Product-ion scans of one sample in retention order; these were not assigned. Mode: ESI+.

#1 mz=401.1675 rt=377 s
#ProductMz,RA
95.052,434
95.086,936
105.070,484
107.086,439
117.073,443
121.061,434
123.082,526
131.086,1256
137.094,356
139.039,356
143.086,466
145.096,481
147.113,731
157.102,2515
158.110,374
159.080,416
159.116,1595
161.096,840
165.054,933
167.035,1904
171.117,434
173.134,656
175.074,635
175.109,1268
185.097,704
199.111,781
203.106,10000
204.106,1805
205.085,460
217.121,1486
221.119,721
223.095,472
227.056,829
245.120,1120
246.120,348
263.128,1117

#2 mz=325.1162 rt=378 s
#ProductMz,RA
71.047,721
79.052,1116
91.054,2979
93.070,1783
95.050,2030
95.085,1494
97.029,923
97.063,1740
105.072,1968
116.059,1503
117.071,1081
121.066,1177
125.023,2820
127.038,1678
131.086,10000
132.092,756
133.106,712
137.099,729
139.038,1019
141.070,905
142.075,1318
144.093,1670
145.065,747
147.119,729
149.097,1107
157.100,1486
159.082,3516
161.094,1670
163.037,3191
165.051,1530
177.090,1046
187.077,1081
203.103,914
205.084,1248
221.129,729
223.087,800

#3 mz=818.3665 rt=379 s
#ProductMz,RA
157.100,310
203.105,3350
204.115,229
217.119,838
223.155,275
245.118,6074
246.122,731
263.126,894
264.130,285
265.109,553
277.143,435
285.098,452
285.137,292
305.142,1009
323.149,5342
323.336,237
324.151,1364
325.128,5640
326.139,727
327.137,229
337.166,1165
365.160,10000
366.164,2167
367.186,250
383.170,3721
384.172,887
401.179,6440
402.183,1047
403.195,212
418.208,3267
419.206,654
420.209,543

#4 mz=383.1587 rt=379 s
#ProductMz,RA
95.046,493
95.086,594
105.067,838
107.089,474
117.068,623
119.083,546
123.045,441
125.022,786
131.086,1322
133.060,441
133.100,714
137.098,541
142.079,551
144.095,455
145.100,1216
147.113,858
157.101,4431
158.106,560
159.116,3247
160.119,546
165.054,594
171.120,1102
173.141,498
175.073,1504
175.112,1858
177.087,546
179.065,536
185.095,1586
199.112,613
203.106,10000
204.114,1082
205.102,484
217.118,1092
221.119,1082
245.116,924
263.124,1011

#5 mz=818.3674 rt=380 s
#ProductMz,RA
159.111,284
203.106,3862
204.116,507
205.084,409
217.122,1454
218.126,311
227.057,333
228.127,231
245.118,4485
246.123,826
263.131,565
265.111,818
285.096,840
305.144,1417
306.139,404
323.149,7051
323.262,391
324.154,1324
325.132,5479
326.135,756
337.186,462
342.193,231
365.158,10000
366.160,2062
367.165,253
383.167,4907
384.171,1555
398.018,262
401.184,7031
402.184,1720
418.218,3223
419.207,1071
420.217,311
420.315,298
517.157,231

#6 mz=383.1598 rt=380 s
#ProductMz,RA
95.086,1144
97.026,490
105.070,389
113.093,490
123.046,389
125.022,911
131.088,838
133.062,490
133.099,435
137.094,481
141.091,536
147.082,394
147.117,994
157.102,2776
158.103,975
159.083,558
159.115,2006
160.122,549
161.060,600
161.094,1223
171.113,710
173.129,458
174.136,366
175.075,1360
175.116,1443
176.074,357
185.092,1383
189.128,389
199.111,403
203.107,10000
204.110,1292
217.122,893
221.116,1030
227.109,444
245.121,920
263.128,930

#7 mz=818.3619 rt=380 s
#ProductMz,RA
123.092,401
175.071,471
203.106,4160
204.107,971
205.169,373
217.125,1013
218.129,408
223.122,464
245.116,7832
246.119,1879
246.163,500
263.130,387
265.097,711
283.120,359
285.096,831
305.135,1865
321.116,345
323.149,9185
324.150,922
324.272,436
325.129,6797
325.257,471
326.135,1288
337.162,901
365.158,10000
365.307,549
366.164,3604
383.170,5332
384.185,1387
401.182,7256
402.193,1901
403.192,535
418.213,3223
419.210,1281
420.255,394
620.340,479

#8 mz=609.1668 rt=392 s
#ProductMz,RA
71.048,1057
85.026,503
129.057,1436
147.044,831
147.070,872
163.034,698
301.068,10000
302.081,984
309.063,585
428.153,554
463.120,3794
463.239,523
464.128,1456
464.189,1016
465.108,503
466.136,503
546.162,533

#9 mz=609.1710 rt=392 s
#ProductMz,RA
85.031,833
147.042,546
301.072,10000
302.078,1736
309.092,714
463.125,4038
464.144,1052

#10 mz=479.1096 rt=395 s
#ProductMz,RA
85.030,1244
97.031,204
127.039,524
145.054,375
317.065,10000
318.066,1621

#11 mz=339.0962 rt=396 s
#ProductMz,RA
95.050,2798
96.054,775
97.028,10000
98.031,486
99.044,557
111.008,1486
117.068,627
121.028,2375
121.063,653
123.043,2771
125.022,3552
126.026,576
131.063,646
135.042,474
139.043,826
140.047,1805
145.023,480
145.065,916
147.077,903
163.074,1498
173.058,1857
174.070,602
175.076,570
177.058,980
191.071,3887
192.075,615
201.055,659
201.112,467
202.050,506
209.078,820
219.067,6362
220.072,973
237.077,3516
238.075,756
279.094,666
279.124,640

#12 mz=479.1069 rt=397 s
#ProductMz,RA
69.033,214
85.029,1035
97.029,597
127.040,373
145.056,230
317.065,10000
318.071,1389
319.070,314

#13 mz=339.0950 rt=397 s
#ProductMz,RA
83.012,742
91.065,580
95.050,3467
97.028,9111
97.080,479
99.040,479
111.008,1470
113.124,506
117.071,459
121.026,3865
123.044,3850
124.047,459
125.024,4377
126.026,587
135.086,573
139.039,2145
140.051,836
141.054,1295
143.033,587
145.066,1497
147.079,1207
149.062,472
163.075,1416
173.060,2678
175.072,674
177.060,620
191.070,6479
192.073,809
201.054,1558
209.081,1160
219.065,10000
220.069,1180
221.102,701
237.074,3237
238.081,634
280.101,512

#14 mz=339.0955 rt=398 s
#ProductMz,RA
67.053,1445
69.033,503
95.052,1758
97.028,10000
98.032,1069
99.039,734
111.009,2098
117.070,728
119.080,468
121.028,3081
123.046,3127
125.023,4346
129.069,648
131.045,474
133.068,653
135.078,734
139.037,2156
140.047,959
141.054,1121
143.038,543
145.063,1196
147.080,1151
149.061,809
163.074,1121
173.057,2947
175.078,988
177.052,2717
191.073,6040
192.073,786
201.053,1266
209.080,653
219.067,8657
220.073,1826
237.077,4607
238.084,526
255.082,803

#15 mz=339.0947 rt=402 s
#ProductMz,RA
67.053,584
69.032,480
81.033,456
95.050,2954
97.028,10000
98.040,552
105.070,392
111.009,2002
119.048,424
119.094,520
121.032,1449
123.044,2018
125.024,2729
139.047,1057
141.053,696
145.029,1049
145.061,712
146.058,432
147.081,584
149.059,632
159.105,681
163.085,424
171.048,392
173.060,2474
173.098,729
177.055,1914
191.072,4363
192.072,857
201.056,1298
209.081,440
219.068,3716
220.068,768
237.075,3667
238.097,432
261.063,448
279.076,1105

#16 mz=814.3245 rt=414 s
#ProductMz,RA
261.109,712
267.188,753
321.133,6411
322.134,956
363.147,2961
364.137,834
381.157,10000
382.154,2238
383.165,529
399.230,498
416.177,1078
416.327,539
418.186,549
710.821,509
774.024,509
802.027,661

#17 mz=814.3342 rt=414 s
#ProductMz,RA
193.072,400
217.166,437
261.121,801
321.133,3076
322.139,897
363.147,2698
364.161,475
381.153,10000
382.172,2290
416.177,1860

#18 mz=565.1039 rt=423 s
#ProductMz,RA
85.029,1075
105.031,396
109.032,888
127.040,814
145.048,798
147.018,515
159.037,992
231.045,844
232.042,567
266.089,433
317.065,10000
318.065,1589
339.109,522

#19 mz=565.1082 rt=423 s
#ProductMz,RA
69.033,421
81.032,477
85.030,1362
97.032,667
105.016,583
109.028,853
127.040,2019
145.049,656
147.030,544
159.035,415
160.036,331
231.053,684
317.069,10000
318.072,2013
318.144,387

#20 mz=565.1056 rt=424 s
#ProductMz,RA
71.048,242
85.029,505
86.036,262
87.011,255
97.029,537
99.044,267
105.014,412
109.028,642
115.037,222
127.039,1567
145.051,889
147.024,372
159.030,1281
231.044,218
317.067,10000
318.075,2080

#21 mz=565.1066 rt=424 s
#ProductMz,RA
69.032,325
81.034,350
85.026,1261
91.042,248
99.045,293
105.018,468
109.031,414
127.038,2045
145.050,815
147.050,207
159.029,924
207.059,220
231.053,471
317.066,10000
318.074,1522
318.191,315

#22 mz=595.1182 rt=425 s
#ProductMz,RA
85.026,482
87.007,582
99.043,527
105.016,618
109.027,609
127.040,1127
129.041,536
145.054,918
159.028,1082
347.077,10000
348.072,2036
349.085,891
468.287,454

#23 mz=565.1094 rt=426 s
#ProductMz,RA
69.033,237
81.031,351
85.030,673
87.011,208
97.027,410
105.019,518
109.029,837
127.039,1151
128.040,222
145.051,466
159.031,723
160.027,234
231.052,249
317.066,10000
318.067,1895
319.069,375

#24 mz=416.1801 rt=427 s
#ProductMz,RA
59.051,527
69.036,593
123.078,1156
131.086,829
132.097,502
133.063,466
135.082,884
139.042,527
143.084,563
149.067,472
151.074,490
157.067,1508
159.082,1162
165.052,3098
171.115,599
173.062,1126
173.093,1465
175.075,10000
176.079,926
177.057,1641
177.097,702
187.110,466
201.090,2330
203.072,1580
215.109,2252
216.114,678
219.097,466
221.083,521
225.095,672
233.120,1216
243.109,2064
244.108,726
261.113,3044
262.109,732
279.128,878
303.119,466

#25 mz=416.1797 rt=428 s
#ProductMz,RA
59.050,478
123.081,891
129.068,529
131.086,1948
132.091,537
135.080,1138
139.080,605
145.069,495
147.081,823
157.065,2418
158.066,605
159.080,1450
165.053,1249
171.116,972
173.063,1637
175.077,10000
176.080,917
177.054,1813
178.061,495
185.058,631
187.114,734
197.101,768
199.108,959
201.092,1825
203.070,1659
204.066,469
215.106,2639
219.100,687
225.088,925
233.118,1155
243.101,3867
244.104,1071
261.111,2247
262.115,874
279.123,1462
303.120,823

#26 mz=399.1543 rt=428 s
#ProductMz,RA
59.049,1180
69.035,1407
91.052,1318
123.079,1615
129.067,939
131.084,2208
135.086,1415
139.072,891
147.082,1077
157.063,3804
158.068,704
159.081,2050
165.054,1394
165.093,780
167.034,1139
169.095,1305
171.118,1470
173.060,2119
173.097,856
175.076,10000
176.074,1443
177.054,2603
181.098,670
187.107,1815
197.098,1118
199.110,952
201.090,1849
215.107,1960
216.116,711
219.103,628
225.089,1035
233.118,1725
243.099,3264
261.110,2050
261.156,931
279.122,849

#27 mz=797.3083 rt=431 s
#ProductMz,RA
132.054,327
139.078,380
157.067,583
159.080,835
165.054,508
173.061,816
175.076,10000
176.079,1224
185.060,484
201.089,930
202.096,465
203.069,1969
204.071,531
215.106,1381
225.098,313
235.098,693
243.101,6821
244.111,1248
261.112,9053
261.199,341
262.113,1685
279.126,1423
280.133,318
303.121,1105
304.125,455
321.136,3108
322.135,702
339.144,313
341.145,394
363.146,778
381.151,6611
382.157,1675
382.266,351
399.164,2249
400.165,607
555.720,332

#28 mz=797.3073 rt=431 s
#ProductMz,RA
59.047,435
123.077,491
139.075,568
157.063,1131
159.082,388
165.054,645
171.113,324
173.065,512
175.075,8325
176.080,1327
185.074,324
201.092,1174
202.093,452
203.070,2031
215.105,1174
235.089,602
236.109,341
243.103,4951
244.103,1477
261.113,10000
262.115,2108
279.120,1421
285.096,440
303.123,1281
304.128,431
321.133,4165
322.139,1281
323.129,427
339.141,1515
363.138,1041
381.155,6323
382.166,1554
383.160,397
399.170,2271
399.277,448
400.168,700

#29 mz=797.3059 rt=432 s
#ProductMz,RA
123.077,440
139.094,333
157.063,1182
159.080,826
165.053,768
171.118,431
173.060,569
175.075,8755
176.081,924
177.054,453
185.057,280
201.094,1186
202.098,311
203.069,2328
215.107,1395
216.113,320
225.082,484
235.096,284
243.101,6509
244.108,1217
261.111,10000
262.113,2124
275.154,284
279.121,1924
303.122,1111
321.132,4619
321.240,333
322.144,688
339.152,573
363.141,573
381.156,5166
382.158,1288
383.156,453
383.211,316
399.160,2385
400.161,640

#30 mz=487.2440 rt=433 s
#ProductMz,RA
79.059,801
127.039,624
141.086,1738
149.097,10000
150.099,1654
159.099,635
165.055,531
167.111,2456
177.118,656
293.138,1394
293.174,947
311.149,2487
312.159,2206
313.141,510

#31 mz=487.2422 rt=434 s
#ProductMz,RA
81.029,292
81.068,303
85.034,449
93.072,558
95.084,276
111.045,516
121.100,438
127.042,344
131.081,287
141.088,1508
141.166,261
147.044,261
149.096,10000
150.099,1425
159.097,600
167.068,355
167.107,1748
243.098,276
293.137,1064
311.147,3267
312.151,1096

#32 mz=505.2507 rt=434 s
#ProductMz,RA
81.072,672
111.074,416
121.103,482
127.037,365
141.091,1447
145.045,424
149.097,10000
150.097,884
150.130,540
151.088,409
159.101,1293
167.106,4675
168.109,1205
177.112,606
210.146,373
224.161,424
293.142,1907
294.137,628
311.145,5356
312.155,1235
329.161,2426
330.167,424
339.156,475

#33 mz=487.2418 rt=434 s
#ProductMz,RA
97.025,212
109.030,212
113.100,212
121.108,222
124.101,219
127.040,357
141.088,604
149.097,10000
150.102,1420
157.050,226
159.102,565
167.075,208
167.106,1871
168.105,258
177.049,219
192.078,229
293.138,1373
294.145,410
311.090,208
311.149,3354
312.151,494

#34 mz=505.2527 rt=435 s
#ProductMz,RA
81.070,944
85.030,219
93.069,379
97.027,371
106.042,256
111.044,392
121.105,870
127.043,247
139.109,495
141.093,1365
145.057,359
149.097,10000
150.100,956
159.105,1241
167.107,3657
168.114,412
177.127,383
227.038,210
237.132,227
275.119,214
293.137,1921
310.177,214
311.149,5303
312.152,1431
325.022,206
329.158,2123
330.157,556
331.343,247

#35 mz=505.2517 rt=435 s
#ProductMz,RA
69.032,228
79.055,278
81.070,592
93.069,275
97.029,258
111.045,358
121.105,536
125.059,204
141.094,1214
142.094,207
145.049,311
149.096,10000
150.100,1169
159.101,707
167.107,4373
168.112,343
177.111,376
275.127,272
293.139,1190
294.221,213
311.146,4817
312.155,1039
329.159,1948
330.153,497
330.206,296

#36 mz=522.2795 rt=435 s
#ProductMz,RA
81.069,965
93.072,517
121.100,789
127.040,356
139.111,273
141.091,1661
145.049,317
149.096,9619
150.098,1321
159.104,1014
160.105,253
167.107,7031
168.108,970
177.114,775
293.140,1652
294.144,341
311.150,10000
312.150,2081
329.159,5371
330.158,818

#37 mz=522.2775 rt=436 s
#ProductMz,RA
81.067,994
91.055,268
93.065,307
97.029,218
111.040,454
121.104,326
127.040,334
141.091,1426
142.093,470
145.050,241
147.074,241
149.096,9365
150.098,1216
159.105,1146
167.106,6782
168.108,723
177.113,388
275.121,400
276.146,229
293.136,1476
311.149,10000
312.153,1951
313.154,268
313.220,249
329.157,3845
330.161,897

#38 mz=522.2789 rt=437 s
#ProductMz,RA
81.070,1097
93.073,365
121.100,742
122.103,323
127.042,552
139.115,361
141.093,942
149.096,10000
150.098,1107
159.102,1606
167.106,6548
168.110,707
177.115,681
293.139,1736
311.150,9521
312.151,2366
313.147,323
329.160,4160
330.163,752

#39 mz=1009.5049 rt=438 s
#ProductMz,RA
149.094,947
159.099,515
160.117,523
177.111,1594
275.126,748
293.134,540
311.145,8071
312.158,997
329.160,2725
330.158,415
452.221,432
469.249,797
470.249,706
487.256,10000
487.395,764
487.501,623
488.251,3247
489.246,432
505.266,3372
506.274,1478
593.412,415
622.290,457
731.044,473

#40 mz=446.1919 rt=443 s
#ProductMz,RA
79.051,336
97.025,428
108.102,300
110.098,324
125.026,514
131.086,618
139.037,648
144.099,349
148.054,367
157.101,1144
159.114,930
165.053,1132
167.036,1138
170.089,392
175.077,734
175.111,477
177.069,434
185.097,465
187.078,648
199.114,495
203.106,10000
204.105,1309
205.084,422
206.081,416
217.126,373
227.056,728
227.099,587
245.114,1847
261.123,379
263.129,1211
264.126,306
265.098,361
266.105,392
281.212,410
293.110,385
305.131,446

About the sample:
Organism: Eremophila eriocalyx
Acquired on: micrOTOF-Q II
This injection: phylogenetic clade: h10; setting: eremean; material: leaf extract
Study: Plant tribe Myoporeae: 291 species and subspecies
